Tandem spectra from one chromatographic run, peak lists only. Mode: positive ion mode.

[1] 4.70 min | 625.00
112.112:49 114.092:22 120.081:7 146.061:8 149.024:24 156.080:8 177.101:15 199.099:8 210.150:7 214.123:21 296.201:13 305.100:7 317.194:100 318.197:16 331.173:27 391.230:45 392.234:9 405.210:8 465.267:19 540.413:7 562.392:23 563.395:7

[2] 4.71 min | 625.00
112.112:44 114.092:20 120.081:8 146.061:7 149.024:26 156.081:8 177.101:16 199.099:8 200.071:7 210.149:6 214.123:21 251.103:8 296.201:13 305.100:8 317.194:100 318.197:15 331.173:28 391.230:37 392.234:7 465.267:13 490.255:8 562.393:15

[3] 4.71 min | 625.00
112.112:45 114.091:20 120.081:9 146.061:7 149.023:25 156.081:10 177.102:20 199.099:10 200.072:12 214.123:24 251.103:11 296.201:14 305.100:8 317.194:100 318.197:16 331.173:29 391.230:32 392.234:7 465.267:9 490.255:9 562.393:10 582.290:9

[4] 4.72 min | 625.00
112.112:45 114.092:23 120.081:9 149.024:26 156.081:14 177.101:19 198.092:8 199.099:15 200.071:17 207.066:6 214.123:36 215.124:7 251.103:9 296.201:22 305.100:8 317.194:100 318.197:15 331.173:28 391.230:28 490.255:9 562.393:8 582.290:9

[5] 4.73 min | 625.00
112.112:50 114.092:27 120.081:7 128.064:8 149.024:28 156.081:19 177.101:16 198.092:11 199.099:23 200.071:24 214.123:58 215.125:11 296.201:35 297.205:9 305.100:9 317.194:100 318.197:15 331.173:28 337.210:8 391.230:24 562.392:13 582.291:8

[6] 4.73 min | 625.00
112.112:57 114.091:31 128.063:9 149.023:29 156.081:25 177.101:14 184.114:8 198.092:13 199.099:29 200.071:34 210.150:8 214.123:73 215.125:14 296.201:44 297.204:10 305.099:9 317.193:100 318.197:15 331.172:25 391.230:21 562.392:20 623.238:10

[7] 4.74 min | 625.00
112.112:60 114.091:32 128.064:10 135.081:9 149.024:24 156.080:23 177.100:10 198.091:11 199.099:23 200.071:46 210.149:8 214.123:58 215.124:12 296.201:36 297.205:9 317.194:100 318.196:15 331.172:24 391.230:17 449.236:8 562.393:22 623.236:8

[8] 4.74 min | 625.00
112.112:61 114.092:30 128.064:10 135.080:10 149.023:17 154.066:8 156.081:21 199.099:13 200.071:65 201.075:9 207.065:8 210.149:10 214.123:33 296.201:20 317.193:100 318.197:15 331.173:25 335.233:9 391.230:15 449.236:8 509.293:9 562.392:20

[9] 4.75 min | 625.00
112.112:58 114.092:25 128.064:10 135.081:11 149.023:10 154.065:9 156.081:17 184.074:10 200.071:75 201.074:10 210.150:9 214.122:14 296.201:10 317.193:100 318.197:15 331.173:26 375.199:8 391.230:12 435.256:9 449.236:9 509.292:10 562.393:14

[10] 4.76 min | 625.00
112.112:62 114.091:28 120.081:8 128.065:9 135.081:11 149.024:12 154.066:11 156.081:14 184.074:9 200.071:71 201.074:10 207.066:8 210.149:10 317.193:100 318.197:15 331.173:30 375.200:10 391.229:9 435.256:15 449.238:10 509.292:13 562.392:13

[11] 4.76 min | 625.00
100.113:10 112.112:66 114.092:33 120.081:8 128.065:8 135.081:11 149.024:14 154.066:11 156.080:11 184.075:9 200.071:58 207.066:10 210.149:12 317.194:100 318.197:15 331.173:35 375.199:9 435.256:25 449.238:11 509.293:18 539.305:9 562.394:17

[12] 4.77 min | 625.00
100.113:11 112.112:75 114.092:42 128.064:10 135.081:10 149.023:15 156.080:10 200.071:42 207.066:11 210.149:16 277.227:11 317.193:100 318.197:14 331.173:43 350.239:11 375.199:12 435.255:42 449.237:11 463.325:13 509.292:24 539.304:15 562.393:28

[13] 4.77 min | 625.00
100.113:12 112.112:85 114.092:47 133.087:14 149.024:16 200.071:22 207.066:12 210.149:18 277.228:12 317.194:100 318.197:16 331.173:40 350.240:12 375.199:13 404.245:14 435.256:52 449.237:13 463.325:17 509.293:28 539.303:23 562.393:40 563.395:12

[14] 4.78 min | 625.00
55.055:12 83.086:17 89.060:12 100.113:15 112.112:100 114.092:46 133.087:14 149.024:9 207.066:9 210.150:14 317.194:73 318.199:11 331.174:28 375.200:11 404.244:18 435.257:39 463.327:10 509.294:19 523.275:9 539.305:19 562.395:34 563.398:10

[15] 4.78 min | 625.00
100.112:13 112.112:90 114.092:50 133.086:19 177.105:18 207.066:13 210.149:18 309.216:12 317.194:100 318.197:16 331.173:32 375.199:16 404.243:35 435.256:58 436.261:13 449.237:12 509.293:25 523.272:18 539.303:32 540.412:16 562.394:69 563.396:21

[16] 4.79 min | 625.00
100.112:13 112.112:92 114.091:49 133.086:25 135.081:13 177.106:20 210.149:19 309.217:15 317.193:100 318.197:17 331.173:27 375.199:15 404.243:57 405.246:14 435.256:75 436.260:16 509.293:24 523.273:23 539.303:19 540.411:23 562.393:97 563.396:30

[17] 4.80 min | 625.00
89.060:12 100.112:10 112.112:67 114.091:41 133.086:27 135.081:11 177.109:17 210.149:17 309.217:13 317.193:63 318.198:11 331.173:20 375.199:11 404.243:57 405.246:15 435.256:73 436.260:15 509.293:19 523.272:18 540.412:25 562.393:100 563.396:31

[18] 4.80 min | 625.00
89.060:11 100.112:10 112.112:58 114.092:38 133.086:27 135.081:10 177.108:17 209.202:10 210.149:14 309.216:10 317.194:43 331.173:14 375.199:10 404.244:44 405.245:12 435.257:79 436.261:17 509.294:18 523.273:16 540.412:25 562.394:100 563.396:30

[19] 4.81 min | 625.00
89.060:11 112.113:64 114.092:40 133.086:23 145.074:11 149.024:11 177.107:15 185.073:12 209.201:17 210.149:14 317.194:37 331.173:13 375.200:13 404.243:33 435.257:98 436.260:20 449.236:11 509.293:20 523.273:15 540.412:25 562.394:100 563.396:30

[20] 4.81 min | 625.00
100.112:11 112.112:64 114.092:40 118.065:14 133.086:15 145.076:16 149.024:12 209.202:27 210.149:15 228.160:11 317.194:31 375.199:14 404.244:17 435.257:100 436.261:21 449.236:13 450.294:12 509.293:19 523.273:11 540.413:17 562.394:75 563.396:24

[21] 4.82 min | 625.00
112.113:63 114.092:39 118.065:21 127.124:12 145.076:22 149.024:12 209.202:32 210.149:14 214.124:16 227.155:10 228.160:13 317.194:28 375.200:15 435.257:100 436.261:21 449.235:13 450.294:17 509.293:22 540.413:13 562.394:56 563.396:16 620.365:13

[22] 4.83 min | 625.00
112.112:63 114.092:42 118.065:29 127.123:14 145.076:29 149.024:15 209.202:37 210.149:14 214.123:24 227.156:15 228.160:14 317.194:23 375.199:16 418.239:13 435.256:100 436.261:21 449.238:14 450.293:23 509.293:27 540.413:12 562.394:44 563.395:13

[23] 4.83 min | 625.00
112.112:66 114.092:48 118.065:30 127.123:13 145.076:31 149.024:17 209.202:36 210.150:14 214.123:28 227.156:15 228.160:18 296.201:13 317.194:15 375.200:16 435.257:100 436.260:22 449.237:15 450.294:31 509.293:36 540.413:14 562.394:48 563.396:14

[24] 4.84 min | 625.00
112.112:67 114.092:50 118.065:21 145.076:23 149.024:16 209.202:30 210.149:14 214.123:25 227.156:13 228.160:17 361.219:13 375.199:16 416.327:12 435.257:100 436.260:20 449.236:13 450.294:29 509.293:42 523.273:12 540.412:16 562.393:54 563.396:17

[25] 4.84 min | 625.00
100.113:10 112.113:68 114.092:46 118.065:13 145.076:14 149.024:15 209.202:24 210.149:13 214.123:15 228.160:13 361.220:25 375.200:16 435.256:100 436.261:22 443.138:14 449.237:14 450.293:22 509.293:36 523.273:13 540.412:20 562.394:65 563.397:20

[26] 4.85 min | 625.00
112.112:77 114.092:43 146.061:11 149.024:12 209.202:17 210.149:15 228.160:12 293.222:12 350.242:11 361.220:45 362.225:10 375.200:17 435.257:100 436.261:22 443.138:20 449.237:15 450.293:14 509.293:27 523.273:14 540.412:21 562.394:73 563.396:23

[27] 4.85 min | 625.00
100.113:11 112.112:78 114.092:42 146.060:13 149.024:11 209.202:12 210.150:18 228.160:10 293.223:17 350.242:12 361.220:83 362.223:15 375.199:17 435.256:100 436.260:20 443.138:21 449.237:16 509.293:26 523.273:13 540.412:25 562.394:85 563.396:26

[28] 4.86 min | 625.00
100.112:9 112.112:61 114.092:33 129.066:7 146.061:10 149.024:7 159.091:8 177.099:7 210.149:15 293.223:16 361.220:100 362.224:19 375.200:13 435.256:70 436.260:15 443.137:12 449.237:12 509.293:23 523.273:11 540.412:17 562.393:58 563.397:18

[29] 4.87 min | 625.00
100.112:7 112.113:46 114.092:23 135.081:6 146.061:6 159.092:8 207.066:6 210.149:10 233.201:6 293.222:13 361.220:100 362.225:19 375.200:9 435.257:48 436.260:10 449.235:7 501.246:6 509.293:19 523.274:7 540.412:11 562.393:31 563.396:10

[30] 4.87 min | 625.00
69.045:7 100.113:7 112.112:43 114.092:22 135.081:6 151.123:15 159.093:6 207.067:6 210.150:10 233.202:21 293.223:11 361.220:100 362.224:18 375.200:8 435.257:36 436.260:8 449.236:7 450.293:6 501.247:5 509.293:18 540.411:6 562.393:17

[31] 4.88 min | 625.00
69.045:14 100.113:8 112.112:42 114.092:22 135.080:6 149.024:6 151.123:31 207.066:6 210.149:10 233.201:48 234.205:8 293.222:7 361.220:100 362.224:19 375.199:8 435.256:29 436.261:6 449.236:6 450.293:9 463.325:7 509.293:15 562.393:9

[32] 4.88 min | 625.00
69.045:21 100.112:9 112.112:38 114.092:24 135.080:6 149.024:7 151.123:52 152.126:5 207.066:8 210.149:11 228.161:5 233.202:79 234.205:14 297.217:5 361.219:100 362.224:19 375.199:7 435.256:24 436.261:5 450.293:13 463.325:8 509.293:11

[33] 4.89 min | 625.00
69.045:27 100.112:9 112.113:31 114.092:23 135.081:5 149.024:9 151.123:62 152.126:6 207.066:9 210.149:10 228.160:5 233.202:94 234.205:17 297.218:7 305.221:5 361.220:100 362.224:18 375.200:7 435.256:18 450.294:15 463.325:9 509.292:5

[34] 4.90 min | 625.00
69.045:27 100.112:10 112.112:26 114.092:24 149.023:8 151.123:67 152.126:7 177.101:5 184.073:7 207.066:10 210.149:10 233.202:100 234.205:18 297.217:8 305.220:7 361.220:100 362.224:17 375.199:7 435.256:14 450.293:21 463.325:11 485.250:5

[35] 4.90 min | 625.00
69.045:31 100.112:10 112.112:19 114.092:22 149.023:7 151.123:71 152.126:8 184.074:9 207.066:9 210.149:9 233.202:100 234.204:19 297.217:7 305.220:7 361.220:81 362.224:14 375.199:6 428.312:5 435.256:9 450.294:21 451.297:5 463.325:10

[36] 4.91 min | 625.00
69.045:34 100.112:10 112.112:15 114.092:16 149.024:6 151.123:74 152.126:8 184.074:12 207.065:8 210.150:9 233.202:100 234.205:21 265.228:5 305.221:6 361.220:62 362.224:11 375.199:6 435.256:6 450.293:19 451.297:5 463.325:8 468.236:5

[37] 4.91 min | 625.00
69.045:33 100.113:10 104.107:6 112.112:13 114.092:14 149.024:5 151.123:77 152.126:9 184.074:15 207.066:7 210.149:8 233.202:100 234.205:22 265.228:6 305.220:6 361.220:57 362.224:10 375.199:7 435.257:5 450.294:16 463.325:6 468.237:7

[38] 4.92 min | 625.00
69.045:33 100.112:9 104.108:6 112.112:15 114.092:14 133.086:6 149.023:5 151.123:76 152.126:8 184.074:15 207.066:6 210.149:7 233.202:100 234.205:21 265.227:5 305.221:6 361.220:66 362.223:12 375.199:9 450.293:12 463.325:6 468.236:7

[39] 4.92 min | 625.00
69.045:31 100.112:9 112.112:20 114.092:15 133.086:8 149.024:5 151.123:68 152.126:7 177.110:5 184.074:13 207.066:7 210.149:8 233.202:100 234.205:18 305.221:6 361.220:87 362.224:15 375.200:13 450.293:9 463.326:5 468.236:6 549.362:6

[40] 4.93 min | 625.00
69.045:19 100.113:7 112.112:23 114.092:17 133.087:6 149.024:5 151.123:45 177.106:6 184.074:7 207.065:5 210.149:7 233.202:70 234.205:12 305.222:5 361.220:100 362.223:18 375.199:17 445.205:6 450.294:5 479.283:5 549.362:6 583.329:7

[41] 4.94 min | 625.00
69.045:10 100.112:5 112.112:25 114.091:16 133.086:4 149.024:5 151.123:23 177.102:4 207.066:5 210.148:6 233.202:35 234.205:5 322.240:5 361.220:100 362.224:17 375.199:16 445.205:12 479.282:6 501.246:5 549.362:5 553.318:4 583.329:7

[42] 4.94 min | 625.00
69.045:5 100.112:5 112.112:26 114.092:16 135.081:4 149.024:4 151.123:12 207.066:5 210.148:5 233.201:20 322.241:4 361.220:100 362.224:17 375.199:16 419.227:4 445.204:18 479.282:8 501.247:5 549.361:5 553.319:5 567.299:5 583.329:5

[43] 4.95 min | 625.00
100.112:5 112.112:29 114.092:17 135.081:5 145.074:5 149.024:6 151.123:7 177.099:4 207.066:6 210.149:6 233.202:9 302.212:15 305.223:4 361.220:100 362.224:17 375.199:16 419.226:5 445.204:18 479.283:9 549.362:4 553.319:7 567.300:6

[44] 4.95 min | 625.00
100.112:5 112.112:30 114.091:17 118.065:5 135.081:6 145.075:12 149.023:7 207.066:7 210.148:6 233.201:6 302.212:41 303.214:9 305.222:6 361.219:100 362.224:18 375.199:17 419.225:6 445.204:12 463.324:6 479.283:12 553.318:7 567.299:8

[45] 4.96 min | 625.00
91.054:6 100.112:5 112.112:31 114.092:17 118.065:8 135.081:6 145.076:22 149.023:7 207.066:7 210.149:6 302.212:65 303.215:13 305.223:7 361.220:100 362.224:18 375.199:18 419.226:6 445.205:6 463.324:7 479.282:16 553.320:8 567.299:7

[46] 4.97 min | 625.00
91.054:7 100.113:5 112.112:32 114.091:18 118.065:10 135.081:6 145.076:30 149.024:9 207.066:8 210.149:7 302.212:67 303.215:14 305.223:7 330.207:7 361.220:100 362.224:17 375.199:18 419.225:7 463.325:7 479.283:23 553.319:10 567.299:6

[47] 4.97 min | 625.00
91.055:8 100.112:6 112.113:34 114.092:19 118.065:9 135.081:7 145.076:29 149.024:9 207.067:8 210.149:8 302.212:49 303.215:10 305.223:6 330.207:10 361.220:100 362.224:18 375.199:21 401.208:7 419.226:8 479.283:28 480.288:6 553.319:15

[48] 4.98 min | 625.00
91.054:6 100.112:6 112.112:36 114.091:20 118.065:7 135.080:8 145.075:21 149.024:8 207.067:7 210.149:8 302.212:26 330.206:11 361.220:100 362.224:17 375.199:23 401.207:10 419.226:9 479.282:31 480.288:7 549.362:7 553.319:23 567.299:6

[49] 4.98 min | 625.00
100.112:7 112.113:41 114.092:23 135.081:9 145.074:13 149.023:8 207.067:6 210.149:10 234.113:7 302.211:10 330.206:8 361.220:100 362.224:16 375.199:25 401.207:10 419.225:11 479.282:35 480.287:9 549.362:9 553.319:35 554.322:9 567.299:6

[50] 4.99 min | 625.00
100.112:7 109.075:8 112.112:45 114.092:27 135.081:11 145.074:7 149.024:9 207.066:7 210.149:10 285.195:7 361.220:100 362.224:17 375.199:23 401.207:8 419.225:12 457.152:7 479.282:39 480.286:9 549.361:12 553.319:38 554.322:9 567.299:8

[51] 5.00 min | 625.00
100.112:8 112.112:49 114.091:31 135.081:13 149.024:9 156.077:8 210.150:13 222.151:10 304.231:10 344.198:8 361.220:100 362.224:18 375.199:23 419.225:15 450.293:10 457.152:8 479.282:46 480.287:11 549.362:18 553.319:29 554.322:8 567.298:10

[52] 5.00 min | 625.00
112.112:55 114.091:36 135.081:15 149.024:10 156.078:10 204.139:10 210.149:14 222.151:13 227.176:10 304.232:14 344.199:12 361.220:100 362.224:18 375.198:21 379.259:9 419.225:17 450.294:17 479.282:52 480.287:12 549.361:21 553.320:22 567.299:10

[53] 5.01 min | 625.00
112.112:61 114.092:43 135.081:14 149.023:10 204.138:9 210.150:14 222.153:14 227.176:11 293.220:9 304.233:16 344.200:10 361.219:100 362.224:18 375.199:23 379.259:14 419.225:20 450.294:25 479.282:59 480.286:13 549.362:19 553.319:19 567.298:10

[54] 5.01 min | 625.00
100.112:12 112.112:69 114.091:45 135.081:13 149.024:12 207.066:11 210.149:16 222.154:12 227.176:12 228.160:11 293.221:16 304.235:16 361.219:100 362.224:18 375.199:21 379.258:19 419.225:23 450.293:26 479.282:63 480.287:14 549.361:13 553.319:28

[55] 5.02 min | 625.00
100.112:12 112.112:75 114.092:54 129.067:13 149.023:16 207.065:13 210.149:19 211.144:14 228.162:13 281.223:13 293.221:23 361.219:100 362.224:17 375.199:19 379.259:19 405.246:15 419.225:26 450.294:21 479.283:66 480.286:15 553.319:38 576.409:13

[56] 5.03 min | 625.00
112.112:91 114.092:70 129.067:17 133.087:23 149.024:29 177.105:22 207.065:22 210.149:23 211.145:23 228.161:17 281.223:24 293.222:37 361.220:100 362.224:18 375.199:21 405.246:38 406.218:17 419.226:33 479.282:81 480.287:18 553.319:58 576.409:21

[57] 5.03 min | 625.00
100.113:20 112.112:100 114.091:78 133.086:34 149.023:45 177.106:27 207.066:34 210.149:28 211.144:21 281.222:35 293.222:38 349.248:22 361.219:80 375.199:20 405.245:78 406.220:25 419.225:37 479.283:85 480.287:18 553.319:65 563.377:28 576.409:23

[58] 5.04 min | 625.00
112.112:71 114.092:54 128.065:13 133.086:24 149.024:43 207.065:35 210.149:18 211.145:14 229.047:14 281.222:31 293.222:22 349.248:19 361.219:39 405.246:100 406.220:16 406.251:14 419.225:25 479.282:57 553.318:41 563.377:32 567.300:14 576.408:13

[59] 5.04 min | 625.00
112.112:44 114.092:35 133.087:10 149.024:35 207.066:27 210.149:10 228.159:9 229.048:13 281.223:23 293.221:10 349.126:8 349.249:11 361.219:21 405.246:100 406.246:23 419.226:17 421.111:9 479.282:34 553.319:18 563.378:31 564.381:10 567.299:8

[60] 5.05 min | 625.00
112.112:35 114.092:26 149.023:34 152.063:8 207.066:30 210.149:8 228.160:7 229.047:14 281.223:19 301.162:7 349.126:8 349.248:8 361.219:14 405.246:100 406.249:21 419.226:14 421.111:10 473.150:7 479.282:23 553.318:7 563.378:27 564.380:8

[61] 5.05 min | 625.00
112.112:31 114.091:21 121.029:6 149.023:33 152.062:9 207.066:28 210.149:7 229.047:15 265.108:6 281.222:16 301.162:6 349.126:9 349.247:7 361.220:10 405.246:100 406.249:19 419.225:12 421.110:11 473.150:8 479.282:17 563.377:19 564.380:6

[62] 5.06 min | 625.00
100.113:6 112.112:30 114.092:20 121.029:6 149.024:31 152.063:11 207.065:27 210.149:8 229.048:13 281.222:14 289.227:8 349.126:10 349.248:9 361.219:6 405.245:100 406.249:20 419.225:12 421.110:10 473.149:11 479.281:14 563.376:16 597.346:7

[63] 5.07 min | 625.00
112.112:31 114.092:18 121.029:6 149.023:26 152.062:9 207.065:21 210.149:8 229.048:11 281.222:10 289.227:12 349.126:11 349.248:10 405.246:100 406.249:19 419.225:11 421.110:9 463.324:6 473.148:13 479.282:13 509.162:6 563.376:13 597.345:7

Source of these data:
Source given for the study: cover crops
This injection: setting: hydroponic; material: root exudate; method: UPLC T3 column, positive mode, Q-TOF DIA
Title: CoverCrop RootExudates LCMS/MS DIA
